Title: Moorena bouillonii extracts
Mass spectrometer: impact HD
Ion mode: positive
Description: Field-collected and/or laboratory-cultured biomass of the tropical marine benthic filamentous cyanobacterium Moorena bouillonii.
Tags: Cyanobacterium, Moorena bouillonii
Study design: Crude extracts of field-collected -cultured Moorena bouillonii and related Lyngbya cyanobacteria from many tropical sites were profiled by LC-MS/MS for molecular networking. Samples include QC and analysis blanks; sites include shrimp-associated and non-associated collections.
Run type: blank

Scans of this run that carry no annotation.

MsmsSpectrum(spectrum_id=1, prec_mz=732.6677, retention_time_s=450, mz=[732.6680, 730.7198, 613.5894, 730.6542, 729.7114, 614.5936, 728.7350, 729.6099, 641.6326, 728.7043, 729.5444, 349.1907, 105.0411, 730.5085], intensity=[100, 17, 14, 11, 7, 6, 3, 2, 2, 2, 2, 2, 2, 2])

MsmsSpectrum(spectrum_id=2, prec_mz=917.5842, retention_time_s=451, mz=[551.2647, 917.5842, 552.2687, 639.2818, 591.2590, 640.2829, 592.2617, 915.6023, 637.3002, 553.2721, 638.2932, 830.5701, 869.5609, 607.2554], intensity=[100, 62, 59, 56, 47, 23, 16, 16, 15, 15, 9, 8, 8, 7])

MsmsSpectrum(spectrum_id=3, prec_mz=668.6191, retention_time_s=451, mz=[283.2515, 311.2837, 668.6174, 284.2549, 312.2879, 650.5519, 666.5961, 666.5366, 651.5536, 430.3091, 116.0249, 285.2579, 431.3166, 666.6961], intensity=[100, 99, 39, 22, 19, 12, 8, 8, 6, 6, 6, 5, 5, 4])

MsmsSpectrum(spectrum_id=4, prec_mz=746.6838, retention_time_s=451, mz=[746.6828, 627.6057, 744.6653, 744.7228, 743.7263, 628.6074, 743.6092, 406.3423, 625.5894, 629.6014, 744.5834, 450.2884, 119.0586, 646.5839], intensity=[100, 19, 17, 9, 8, 7, 4, 3, 3, 3, 3, 2, 2, 2])

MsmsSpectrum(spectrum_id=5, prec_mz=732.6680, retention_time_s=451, mz=[732.6688, 730.7195, 613.5880, 730.6611, 729.7183, 614.5982, 729.6617, 728.7089, 729.5406, 122.0699, 105.0413, 615.6028, 692.6312, 144.0600], intensity=[100, 17, 12, 12, 10, 7, 4, 3, 2, 2, 2, 1, 1, 1])

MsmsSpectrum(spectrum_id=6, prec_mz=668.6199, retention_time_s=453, mz=[283.2511, 311.2848, 668.6211, 284.2545, 312.2885, 666.6021, 430.3143, 666.5287, 650.5523, 651.5577, 665.5660], intensity=[100, 88, 26, 25, 22, 11, 9, 8, 8, 7, 4])

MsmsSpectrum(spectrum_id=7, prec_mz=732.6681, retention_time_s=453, mz=[732.6683, 613.5938, 730.7206, 729.7145, 730.6597, 614.5942, 642.6306, 729.5994, 728.7256, 611.5759, 615.6081, 612.5773, 599.5717, 105.0394], intensity=[100, 15, 13, 10, 8, 6, 3, 3, 3, 2, 2, 2, 2, 2])

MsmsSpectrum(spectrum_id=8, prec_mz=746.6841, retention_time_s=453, mz=[746.6842, 627.6118, 744.6752, 744.7402, 628.6104, 743.7368, 743.6400, 458.1791, 406.3463, 744.5660, 704.6427, 656.6207, 625.5912, 456.1837], intensity=[100, 15, 14, 9, 7, 7, 4, 3, 3, 2, 2, 2, 2, 2])

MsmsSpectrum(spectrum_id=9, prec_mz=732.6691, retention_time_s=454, mz=[732.6688, 730.7223, 613.5869, 730.6541, 729.7237, 614.5944, 729.6683, 730.5634, 105.0426, 642.6264, 729.6010, 729.5532, 611.5818, 728.7097], intensity=[100, 18, 12, 10, 10, 8, 4, 3, 3, 2, 2, 2, 2, 2])

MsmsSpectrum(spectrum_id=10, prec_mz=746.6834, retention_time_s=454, mz=[746.6855, 627.6060, 744.6660, 744.7251, 628.6106, 743.7275, 743.6436, 406.3401, 625.5836, 742.7288, 629.6073, 743.5411, 121.0728, 190.1104], intensity=[100, 16, 16, 9, 8, 6, 4, 3, 3, 2, 2, 2, 2, 2])

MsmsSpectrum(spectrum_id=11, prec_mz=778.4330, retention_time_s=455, mz=[630.2761, 774.7150, 775.7189, 776.7206, 630.7770, 639.2848, 639.7819, 631.2783, 614.2620, 655.6400, 614.7609, 615.2673, 600.2665, 586.7669], intensity=[100, 89, 89, 87, 65, 34, 32, 31, 25, 22, 20, 14, 13, 10])

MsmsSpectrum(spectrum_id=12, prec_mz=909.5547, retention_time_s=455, mz=[631.2534, 909.5548, 632.2564, 537.2243, 555.2352, 613.2422, 627.2697, 905.5718, 581.2167, 626.2682, 587.2608, 538.2353, 906.5752, 539.2546], intensity=[100, 72, 38, 29, 24, 16, 16, 15, 15, 15, 14, 12, 10, 8])

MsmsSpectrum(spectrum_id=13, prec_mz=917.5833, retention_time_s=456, mz=[551.2643, 552.2684, 639.2808, 917.5818, 591.2589, 640.2832, 553.2735, 830.5756, 592.2609, 607.2555, 915.6025, 637.3011, 638.2784, 831.5825], intensity=[100, 55, 49, 46, 28, 19, 19, 9, 9, 8, 8, 7, 5, 5])

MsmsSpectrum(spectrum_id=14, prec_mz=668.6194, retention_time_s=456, mz=[311.2834, 283.2503, 668.6205, 312.2880, 284.2572, 666.6024, 430.3116, 650.5535, 666.5311, 666.6866, 651.5527], intensity=[100, 88, 38, 26, 14, 10, 9, 8, 8, 6, 5])

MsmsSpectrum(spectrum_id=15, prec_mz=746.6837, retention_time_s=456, mz=[746.6832, 744.6698, 627.6097, 744.7359, 743.7385, 743.6453, 406.3387, 628.6092, 105.0399, 743.6140, 625.5900, 742.7240, 122.0692, 407.3394], intensity=[100, 15, 11, 10, 9, 4, 4, 3, 3, 3, 2, 2, 2, 2])

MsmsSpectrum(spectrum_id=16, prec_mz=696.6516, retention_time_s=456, mz=[311.2837, 696.6505, 312.2865, 694.7139, 694.6424, 613.5983, 693.7051, 694.5700], intensity=[100, 26, 22, 6, 6, 5, 5, 4])

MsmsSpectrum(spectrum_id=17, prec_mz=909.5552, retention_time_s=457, mz=[631.2527, 909.5542, 632.2558, 537.2249, 555.2357, 581.2152, 613.2415, 587.2622, 905.5743, 627.2720, 626.2678, 538.2317, 906.5762, 539.2543], intensity=[100, 73, 38, 28, 22, 18, 17, 15, 13, 13, 13, 10, 10, 9])

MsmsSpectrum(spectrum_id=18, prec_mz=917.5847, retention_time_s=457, mz=[551.2639, 917.5831, 552.2677, 639.2819, 591.2592, 640.2847, 553.2722, 592.2626, 915.6007, 637.3012, 607.2531, 830.5710, 641.2861, 831.5746], intensity=[100, 56, 54, 51, 32, 20, 15, 12, 9, 8, 8, 7, 7, 6])

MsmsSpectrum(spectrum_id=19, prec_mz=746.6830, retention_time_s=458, mz=[746.6817, 744.6680, 627.6046, 744.7452, 743.7252, 628.6102, 743.6273, 625.5920, 742.7290, 406.3502, 464.3727, 116.0287, 629.6155, 656.6453], intensity=[100, 15, 15, 11, 10, 8, 4, 3, 3, 3, 2, 2, 2, 2])

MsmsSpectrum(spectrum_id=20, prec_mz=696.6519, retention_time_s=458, mz=[311.2838, 696.6501, 312.2860, 694.7189, 694.6268, 694.5599], intensity=[100, 31, 25, 8, 5, 4])

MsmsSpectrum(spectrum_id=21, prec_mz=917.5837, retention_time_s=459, mz=[551.2636, 552.2692, 917.5835, 639.2814, 591.2607, 640.2834, 553.2733, 592.2615, 830.5696, 915.6042, 637.3011, 607.2511, 869.5627, 638.2808], intensity=[100, 59, 56, 54, 26, 24, 12, 11, 10, 10, 6, 6, 5, 5])

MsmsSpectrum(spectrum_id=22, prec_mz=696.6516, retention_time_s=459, mz=[311.2841, 312.2867, 696.6468, 694.7245, 613.5937], intensity=[100, 26, 25, 8, 5])

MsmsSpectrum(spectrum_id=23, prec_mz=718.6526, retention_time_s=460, mz=[718.6511, 716.7083, 716.6566, 715.6990, 600.5808, 599.5733, 716.5556, 434.3050, 628.6086, 105.0411, 715.5721], intensity=[100, 32, 19, 16, 7, 7, 5, 4, 4, 3, 3])

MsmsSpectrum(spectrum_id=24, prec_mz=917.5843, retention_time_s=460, mz=[551.2637, 552.2692, 917.5847, 639.2805, 591.2588, 640.2841, 553.2692, 830.5751, 592.2657, 637.3012, 607.2519, 915.6077, 641.2819, 638.2921], intensity=[100, 59, 56, 49, 25, 19, 15, 11, 10, 8, 8, 6, 6, 6])

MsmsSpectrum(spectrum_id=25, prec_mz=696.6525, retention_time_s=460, mz=[311.2840, 696.6509, 312.2878, 694.6451], intensity=[100, 24, 19, 6])

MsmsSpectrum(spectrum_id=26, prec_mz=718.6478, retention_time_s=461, mz=[718.6523, 716.7094, 599.5763, 715.7124, 716.6511, 628.6054, 715.6582, 716.5504, 600.5759, 629.6202, 116.0241, 119.0600, 121.0021, 378.2882], intensity=[100, 37, 17, 12, 9, 9, 6, 6, 4, 4, 3, 3, 3, 3])

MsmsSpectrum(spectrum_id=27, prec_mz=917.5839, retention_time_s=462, mz=[551.2635, 552.2698, 639.2822, 917.5836, 591.2598, 640.2858, 553.2703, 830.5723, 607.2561, 915.6066, 592.2626, 831.5771, 579.2582, 637.3034], intensity=[100, 53, 50, 48, 22, 21, 13, 10, 7, 7, 7, 6, 6, 5])

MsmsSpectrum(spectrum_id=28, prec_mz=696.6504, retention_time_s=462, mz=[311.2832, 312.2874, 696.6508, 694.6260, 694.7272, 613.5928], intensity=[100, 24, 20, 5, 5, 4])

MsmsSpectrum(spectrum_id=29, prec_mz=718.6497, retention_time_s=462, mz=[718.6530, 716.7099, 715.7002, 716.6341, 599.5704, 600.5756, 628.6091, 716.5310, 715.5946, 715.5361, 105.0415, 349.1889, 629.6050, 339.1308], intensity=[100, 36, 15, 13, 12, 9, 8, 5, 5, 5, 4, 4, 4, 3])

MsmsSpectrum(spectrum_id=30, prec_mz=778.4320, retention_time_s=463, mz=[775.7236, 774.7154, 776.7176, 630.2776, 630.7796, 631.2742, 639.2812, 778.4340, 614.2680, 600.2687, 614.7710, 600.7676, 631.7758, 639.7800], intensity=[100, 73, 63, 56, 52, 34, 29, 21, 19, 18, 18, 15, 13, 12])

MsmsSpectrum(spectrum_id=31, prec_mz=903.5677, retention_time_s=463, mz=[625.2661, 903.5677, 626.2695, 538.2548, 565.2435, 885.5568, 537.2466, 607.2548, 886.5601, 566.2474, 503.2418, 581.2748, 539.2595, 521.2529], intensity=[100, 88, 41, 39, 35, 24, 24, 21, 15, 14, 12, 12, 11, 9])

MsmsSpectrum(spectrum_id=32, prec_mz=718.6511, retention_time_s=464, mz=[718.6515, 716.7059, 715.7021, 716.6385, 599.5799, 238.1600, 628.6122, 716.5591, 600.5847, 430.3124, 597.5615, 116.0262, 715.6015], intensity=[100, 30, 28, 13, 11, 5, 5, 4, 3, 3, 3, 3, 3])

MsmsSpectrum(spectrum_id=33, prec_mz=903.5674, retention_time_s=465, mz=[625.2653, 903.5676, 538.2551, 626.2684, 565.2432, 885.5554, 537.2452, 607.2548, 886.5596, 566.2473, 631.2517, 503.2408, 539.2571, 581.2740], intensity=[100, 83, 41, 37, 36, 25, 22, 21, 16, 14, 14, 13, 13, 11])

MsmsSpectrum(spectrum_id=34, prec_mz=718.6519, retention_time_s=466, mz=[718.6499, 716.7054, 715.7047, 599.5779, 628.6082, 600.5734, 716.5566, 116.0235, 715.6442, 121.0788, 597.5650], intensity=[100, 29, 16, 14, 8, 7, 6, 4, 3, 3, 2])

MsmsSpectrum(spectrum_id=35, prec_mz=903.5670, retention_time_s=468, mz=[625.2654, 903.5670, 631.2513, 538.2544, 626.2725, 565.2435, 537.2359, 885.5576, 555.2352, 607.2529, 581.2181, 886.5600, 539.2592, 566.2483], intensity=[100, 81, 64, 39, 38, 34, 32, 24, 22, 17, 15, 15, 14, 14])

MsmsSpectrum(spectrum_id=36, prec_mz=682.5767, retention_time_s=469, mz=[311.2835, 682.5809, 650.5491, 398.3595, 680.7098, 312.2856, 297.2696, 680.6138, 173.0380, 283.2495, 651.5585, 594.4883, 599.5738, 96.0518], intensity=[100, 72, 36, 27, 25, 24, 24, 21, 18, 17, 11, 9, 9, 9])

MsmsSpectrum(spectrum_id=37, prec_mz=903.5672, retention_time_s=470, mz=[631.2541, 625.2668, 903.5652, 555.2372, 537.2259, 626.2692, 538.2520, 613.2422, 565.2452, 581.2137, 607.2603, 885.5598, 605.2727, 627.2380], intensity=[100, 60, 54, 27, 25, 22, 21, 19, 17, 16, 14, 12, 11, 11])

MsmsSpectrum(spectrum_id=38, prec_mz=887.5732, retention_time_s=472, mz=[591.2603, 609.2708, 592.2631, 887.5732, 610.2742, 608.2634, 531.2377, 549.2485, 559.2336, 869.5622, 593.2660, 870.5658, 611.2767, 532.2411], intensity=[100, 67, 40, 37, 26, 19, 13, 12, 10, 10, 8, 6, 5, 5])

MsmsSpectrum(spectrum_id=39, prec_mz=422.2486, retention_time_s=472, mz=[114.0998, 422.2488, 115.1029, 100.0832, 160.1103, 419.2705, 101.0867, 338.2972], intensity=[100, 16, 10, 8, 5, 5, 5, 5])

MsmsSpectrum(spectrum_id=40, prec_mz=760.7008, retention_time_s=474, mz=[760.7007, 641.6220, 758.6805, 642.6243, 757.6574, 757.6212, 758.7596, 101.0425, 757.7162, 639.6088, 105.0418, 583.2671, 483.3926, 211.0792], intensity=[100, 14, 11, 9, 7, 5, 5, 5, 5, 3, 3, 3, 3, 3])

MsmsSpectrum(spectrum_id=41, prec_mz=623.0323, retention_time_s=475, mz=[623.0326, 540.0035, 558.0145, 477.9834, 475.9908, 455.9810, 393.9619, 415.9659, 541.0030, 413.9686, 620.6110, 331.9444, 351.9531, 373.9539], intensity=[100, 73, 26, 21, 14, 13, 13, 12, 10, 9, 9, 7, 7, 6])

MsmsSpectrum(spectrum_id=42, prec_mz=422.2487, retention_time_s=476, mz=[114.0999, 422.2444, 115.1048, 160.1122, 100.0846, 184.1151, 123.0154, 237.0995, 363.1979, 163.0502, 420.2702], intensity=[100, 17, 13, 8, 8, 7, 7, 6, 5, 5, 4])

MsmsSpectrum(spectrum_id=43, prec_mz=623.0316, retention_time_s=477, mz=[623.0311, 540.0044, 477.9878, 558.0154, 393.9645, 475.9904, 455.9834, 415.9666, 413.9672, 620.3873, 331.9459, 541.0035, 333.9382, 283.2493], intensity=[100, 87, 34, 24, 21, 19, 19, 14, 10, 9, 9, 8, 7, 7])

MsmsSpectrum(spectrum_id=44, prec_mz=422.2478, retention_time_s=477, mz=[114.1001, 422.2461, 115.1040, 160.1111, 100.0831, 105.0420, 177.0701, 338.2946, 251.1066], intensity=[100, 21, 16, 9, 6, 5, 5, 4, 4])

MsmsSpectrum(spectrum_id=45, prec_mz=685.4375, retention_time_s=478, mz=[685.4370, 311.2831, 682.5786, 683.5878, 650.5506, 682.6298, 651.5542, 683.6399, 297.2641, 398.3613, 312.2868, 283.2510, 682.7198, 599.5787], intensity=[100, 12, 11, 8, 7, 6, 4, 4, 3, 3, 3, 2, 2, 2])

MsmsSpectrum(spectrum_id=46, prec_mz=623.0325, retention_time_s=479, mz=[623.0325, 540.0047, 558.0154, 477.9866, 475.9933, 455.9816, 415.9653, 541.0067, 393.9631, 351.9485, 413.9700, 331.9449, 620.6143, 353.9501], intensity=[100, 88, 26, 26, 18, 17, 13, 11, 11, 9, 9, 7, 6, 6])

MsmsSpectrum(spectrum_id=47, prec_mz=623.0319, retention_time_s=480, mz=[623.0328, 540.0037, 558.0140, 477.9865, 455.9820, 475.9851, 393.9628, 413.9700, 415.9673, 541.0071, 351.9534, 331.9438, 620.6097, 457.9822], intensity=[100, 89, 33, 26, 18, 18, 17, 11, 11, 11, 10, 10, 8, 7])

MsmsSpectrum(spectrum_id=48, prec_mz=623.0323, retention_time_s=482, mz=[623.0307, 540.0047, 477.9843, 393.9620, 558.0193, 475.9886, 455.9830, 413.9729, 415.9686, 331.9443, 541.0103, 289.9338, 283.2496, 620.5994], intensity=[100, 84, 34, 26, 25, 22, 16, 15, 12, 12, 10, 8, 7, 6])

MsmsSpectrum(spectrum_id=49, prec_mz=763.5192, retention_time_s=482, mz=[760.6980, 761.7037, 101.0410, 641.6226, 642.6218, 760.6025], intensity=[100, 60, 37, 18, 6, 5])

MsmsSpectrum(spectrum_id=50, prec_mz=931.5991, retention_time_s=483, mz=[565.2796, 931.5989, 653.2990, 566.2836, 654.2999, 607.2516, 844.5860, 567.2883, 885.5544, 845.5892, 652.2911, 929.5865, 593.2703, 655.3002], intensity=[100, 61, 54, 52, 22, 15, 12, 11, 8, 7, 7, 7, 6, 4])

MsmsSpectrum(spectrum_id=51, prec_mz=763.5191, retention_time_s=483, mz=[760.7001, 761.7024, 101.0420, 641.6230, 642.6324, 761.5411], intensity=[100, 72, 52, 18, 7, 4])

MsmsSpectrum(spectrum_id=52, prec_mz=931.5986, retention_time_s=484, mz=[565.2792, 931.6005, 653.2971, 566.2852, 654.2998, 607.2523, 844.5891, 567.2904, 652.2936, 845.5923, 929.5835, 608.2556, 655.3055], intensity=[100, 70, 50, 49, 22, 13, 12, 10, 8, 7, 6, 6, 4])

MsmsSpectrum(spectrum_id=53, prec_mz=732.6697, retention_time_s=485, mz=[732.6676, 730.7170, 729.7147, 730.6552, 613.5892, 688.4460, 614.5980, 687.4465, 728.7184, 729.6371, 642.6106, 105.0425, 689.4521, 730.5864], intensity=[100, 18, 14, 11, 11, 6, 5, 4, 3, 3, 3, 2, 2, 2])

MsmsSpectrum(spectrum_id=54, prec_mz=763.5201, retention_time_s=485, mz=[760.6998, 761.7042, 101.0414, 641.6238, 642.6352], intensity=[100, 55, 42, 18, 8])

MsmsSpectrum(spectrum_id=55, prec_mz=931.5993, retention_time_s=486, mz=[565.2785, 566.2867, 931.5992, 653.2974, 654.2994, 567.2859, 844.5894, 607.2554, 593.2713, 845.5862, 929.5918, 608.2586, 652.2886], intensity=[100, 60, 54, 51, 22, 17, 11, 10, 7, 6, 6, 6, 5])

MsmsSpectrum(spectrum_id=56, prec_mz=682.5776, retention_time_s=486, mz=[682.5798, 311.2859, 650.5538, 495.2633, 551.3272, 607.3932, 651.5509, 297.2689, 680.7086, 663.4547, 398.3511, 680.6161, 191.0531, 552.3364], intensity=[100, 70, 56, 36, 33, 26, 22, 21, 18, 16, 16, 14, 13, 12])

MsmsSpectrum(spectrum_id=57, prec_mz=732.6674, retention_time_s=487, mz=[732.6657, 730.7236, 613.5947, 729.7219, 730.6527, 614.5950, 729.6245, 642.6248, 730.5861, 123.0154, 571.5569, 105.0388, 197.0604, 688.4437], intensity=[100, 17, 15, 10, 8, 6, 4, 4, 3, 3, 3, 2, 2, 2])

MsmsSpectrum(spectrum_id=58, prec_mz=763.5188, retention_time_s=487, mz=[760.6987, 761.7034, 101.0428, 641.6230, 760.6212, 642.6208, 583.2603], intensity=[100, 73, 31, 15, 8, 7, 4])

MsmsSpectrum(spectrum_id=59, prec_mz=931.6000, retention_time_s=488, mz=[565.2796, 931.6008, 566.2859, 653.2966, 654.2996, 567.2885, 844.5922, 607.2540, 885.5543, 929.5871, 655.3093, 593.2783, 652.2884, 845.5942], intensity=[100, 55, 55, 51, 21, 18, 11, 11, 6, 6, 5, 5, 5, 5])

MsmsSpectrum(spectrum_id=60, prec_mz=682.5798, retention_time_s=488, mz=[682.5776, 650.5483, 311.2854, 297.2669, 651.5576, 495.2662, 680.6143, 173.0392, 398.3576, 283.2505, 312.2871, 680.7008, 298.2726, 380.2557], intensity=[100, 55, 41, 40, 27, 20, 17, 17, 15, 14, 14, 13, 12, 11])

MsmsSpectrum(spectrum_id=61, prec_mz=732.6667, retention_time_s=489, mz=[732.6677, 730.7241, 613.5905, 730.6602, 729.7108, 642.6284, 729.6495, 105.0433, 614.5897, 173.1141, 137.0328, 612.5953, 615.5988, 730.6022], intensity=[100, 19, 17, 14, 12, 5, 5, 5, 4, 2, 2, 2, 2, 2])

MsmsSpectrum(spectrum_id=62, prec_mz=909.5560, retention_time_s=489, mz=[631.2530, 909.5547, 632.2559, 581.2157, 633.2638, 555.2358, 613.2421, 587.2618, 582.2191, 537.2250], intensity=[100, 64, 39, 18, 8, 7, 7, 6, 6, 5])

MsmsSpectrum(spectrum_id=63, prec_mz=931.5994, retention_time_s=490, mz=[565.2803, 931.6000, 566.2847, 653.2982, 654.3007, 567.2869, 844.5904, 607.2562, 845.5938, 655.3047, 652.2886, 593.2770, 929.5815], intensity=[100, 55, 53, 50, 17, 16, 11, 9, 8, 7, 5, 4, 4])

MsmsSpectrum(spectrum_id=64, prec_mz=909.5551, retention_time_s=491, mz=[631.2532, 909.5541, 632.2574, 581.2158, 633.2598, 613.2408, 555.2347, 537.2238, 587.2640, 582.2182], intensity=[100, 67, 38, 13, 9, 8, 7, 6, 4, 4])

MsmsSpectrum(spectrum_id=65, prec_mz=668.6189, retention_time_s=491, mz=[311.2840, 283.2512, 668.6193, 312.2866, 284.2548, 666.5310, 430.3078, 666.5923, 116.0260], intensity=[100, 97, 41, 21, 17, 11, 8, 8, 6])

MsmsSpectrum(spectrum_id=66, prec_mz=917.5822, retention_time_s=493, mz=[551.2635, 917.5839, 552.2689, 639.2827, 640.2855, 553.2727, 830.5715, 621.2670, 638.2725, 831.5757, 607.2565, 579.2606], intensity=[100, 62, 59, 54, 21, 17, 10, 7, 6, 6, 6, 6])

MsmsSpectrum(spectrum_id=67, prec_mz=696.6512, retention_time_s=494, mz=[311.2836, 696.6517, 312.2882, 694.7258, 694.6359], intensity=[100, 35, 23, 5, 4])

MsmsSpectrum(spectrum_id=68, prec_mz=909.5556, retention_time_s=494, mz=[631.2529, 909.5549, 632.2563, 581.2160, 633.2590, 613.2427, 582.2173, 555.2332, 587.2648], intensity=[100, 69, 41, 13, 10, 8, 8, 7, 6])

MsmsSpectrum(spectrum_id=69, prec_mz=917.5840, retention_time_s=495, mz=[551.2624, 917.5824, 639.2791, 552.2675, 640.2874, 553.2712, 830.5726, 638.2773, 621.2686, 607.2561, 641.2899, 579.2591, 831.5756], intensity=[100, 60, 52, 50, 22, 14, 11, 6, 6, 6, 5, 5, 5])

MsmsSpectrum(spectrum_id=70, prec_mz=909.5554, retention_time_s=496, mz=[631.2536, 909.5548, 632.2565, 581.2158, 633.2591, 582.2200, 555.2370, 613.2415, 587.2634, 537.2206], intensity=[100, 65, 38, 15, 9, 7, 7, 6, 6, 4])

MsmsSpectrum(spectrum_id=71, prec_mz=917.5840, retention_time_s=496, mz=[551.2637, 552.2679, 917.5826, 639.2825, 640.2847, 553.2738, 830.5714, 831.5751, 638.2763, 607.2515, 621.2667, 641.2875, 885.5554], intensity=[100, 56, 56, 52, 19, 13, 11, 8, 7, 5, 5, 5, 4])

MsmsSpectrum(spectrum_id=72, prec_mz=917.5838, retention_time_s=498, mz=[551.2645, 639.2819, 917.5832, 552.2673, 640.2872, 553.2735, 830.5746, 831.5811, 641.2926, 607.2533, 638.2729, 621.2716, 579.2645, 622.2756], intensity=[100, 59, 54, 51, 23, 13, 13, 8, 7, 6, 6, 6, 5, 4])

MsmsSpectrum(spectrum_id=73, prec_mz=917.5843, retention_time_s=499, mz=[551.2638, 917.5830, 552.2704, 639.2809, 640.2823, 553.2743, 830.5743, 607.2548, 579.2590, 641.2955, 831.5796, 621.2703, 638.2758], intensity=[100, 55, 52, 49, 19, 16, 10, 7, 7, 5, 5, 4, 4])

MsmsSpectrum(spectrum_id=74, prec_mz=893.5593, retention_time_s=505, mz=[539.2402, 540.2433, 893.5613, 615.2581, 616.2595, 541.2468, 611.2750, 610.2794, 890.5831], intensity=[100, 42, 29, 22, 10, 5, 4, 4, 4])

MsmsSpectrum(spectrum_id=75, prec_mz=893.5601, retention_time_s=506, mz=[539.2405, 540.2451, 893.5590, 615.2572, 616.2612, 541.2462, 611.2777], intensity=[100, 33, 23, 21, 8, 6, 5])

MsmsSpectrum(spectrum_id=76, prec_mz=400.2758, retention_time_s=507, mz=[400.2764, 399.3020, 399.2626], intensity=[100, 25, 5])

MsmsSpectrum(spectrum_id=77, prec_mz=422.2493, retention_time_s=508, mz=[114.1008, 422.2478, 115.1027, 100.0850, 223.0777, 209.0613, 338.2969, 419.2747, 123.0153, 321.1320, 363.1615, 237.0923, 363.2397, 105.0403], intensity=[100, 20, 13, 10, 8, 7, 7, 7, 7, 7, 6, 6, 6, 6])

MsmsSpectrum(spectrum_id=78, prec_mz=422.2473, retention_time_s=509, mz=[114.1009, 422.2449, 100.0834, 115.1050, 420.2740, 363.1761, 338.2991, 160.1105, 237.0918, 319.2104, 339.2971, 419.2955, 109.0721, 207.0816], intensity=[100, 18, 11, 8, 7, 7, 7, 7, 5, 4, 4, 4, 4, 4])

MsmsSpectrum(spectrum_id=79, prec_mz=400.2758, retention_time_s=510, mz=[400.2779, 209.0586], intensity=[100, 11])

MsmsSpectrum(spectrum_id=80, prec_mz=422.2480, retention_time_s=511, mz=[114.1001, 422.2481, 115.1041, 100.0826, 160.1101, 321.1301, 121.0351, 105.0416, 181.0613, 419.2717, 207.0440, 237.0900, 277.1251, 338.2961], intensity=[100, 32, 20, 17, 6, 6, 6, 5, 5, 5, 5, 4, 4, 4])

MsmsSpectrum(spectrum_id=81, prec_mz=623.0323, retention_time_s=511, mz=[623.0317, 540.0033, 558.0161, 477.9856, 475.9893, 455.9853, 331.9448, 393.9651, 413.9744, 351.9503, 457.9818, 541.0073, 620.3843, 373.9528], intensity=[100, 93, 42, 36, 25, 17, 13, 12, 8, 8, 8, 8, 8, 8])

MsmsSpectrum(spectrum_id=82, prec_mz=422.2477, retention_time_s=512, mz=[114.1008, 422.2459, 100.0821, 160.1118, 209.0594, 277.1301, 179.0466, 223.0749, 123.0149, 115.1026, 105.0423, 121.0396], intensity=[100, 17, 10, 8, 6, 6, 5, 5, 5, 5, 4, 4])

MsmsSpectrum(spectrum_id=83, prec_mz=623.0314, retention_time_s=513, mz=[623.0313, 540.0046, 477.9859, 558.0137, 475.9873, 455.9841, 415.9691, 351.9525, 393.9654, 413.9672, 541.0068, 620.3903, 620.6057, 289.9341], intensity=[100, 93, 37, 31, 19, 19, 13, 12, 11, 11, 9, 8, 8, 8])

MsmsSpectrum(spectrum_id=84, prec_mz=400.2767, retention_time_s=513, mz=[400.2769, 364.3171, 253.1263, 114.1008, 123.0124, 119.0583], intensity=[100, 6, 4, 4, 3, 3])

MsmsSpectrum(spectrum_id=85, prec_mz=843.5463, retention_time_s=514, mz=[565.2430, 503.2432, 566.2480, 504.2468, 843.5449, 521.2508, 567.2499], intensity=[100, 43, 40, 15, 11, 9, 9])

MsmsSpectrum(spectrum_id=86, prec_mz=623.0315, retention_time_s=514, mz=[623.0331, 540.0025, 558.0171, 477.9866, 455.9840, 475.9893, 393.9629, 331.9434, 413.9708, 415.9667, 541.0071, 620.6113, 351.9476, 353.9475], intensity=[100, 94, 34, 28, 23, 22, 20, 18, 13, 13, 10, 9, 9, 9])

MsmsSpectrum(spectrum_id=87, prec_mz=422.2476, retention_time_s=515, mz=[114.0999, 422.2533, 100.0835, 115.1050, 160.1101, 123.0151, 193.0626, 195.0809, 237.0997, 365.1854, 420.2736], intensity=[100, 15, 11, 9, 6, 6, 5, 5, 4, 4, 4])

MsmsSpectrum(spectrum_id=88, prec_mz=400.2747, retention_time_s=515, mz=[400.2749, 123.0178, 101.0438], intensity=[100, 4, 4])

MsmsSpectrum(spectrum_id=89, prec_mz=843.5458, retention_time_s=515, mz=[565.2431, 503.2410, 566.2458, 504.2445, 843.5441, 521.2524, 567.2493, 505.2474], intensity=[100, 48, 39, 18, 11, 10, 7, 4])

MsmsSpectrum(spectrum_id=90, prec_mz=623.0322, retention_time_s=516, mz=[623.0306, 540.0043, 477.9859, 558.0156, 393.9650, 475.9914, 455.9843, 415.9671, 413.9688, 331.9463, 351.9537, 620.3843, 541.0093, 619.5995], intensity=[100, 94, 35, 28, 27, 22, 22, 14, 13, 10, 9, 9, 7, 6])

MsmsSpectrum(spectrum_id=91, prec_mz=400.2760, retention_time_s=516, mz=[400.2752, 283.2496, 123.0142, 364.3107, 362.2411], intensity=[100, 6, 4, 3, 3])
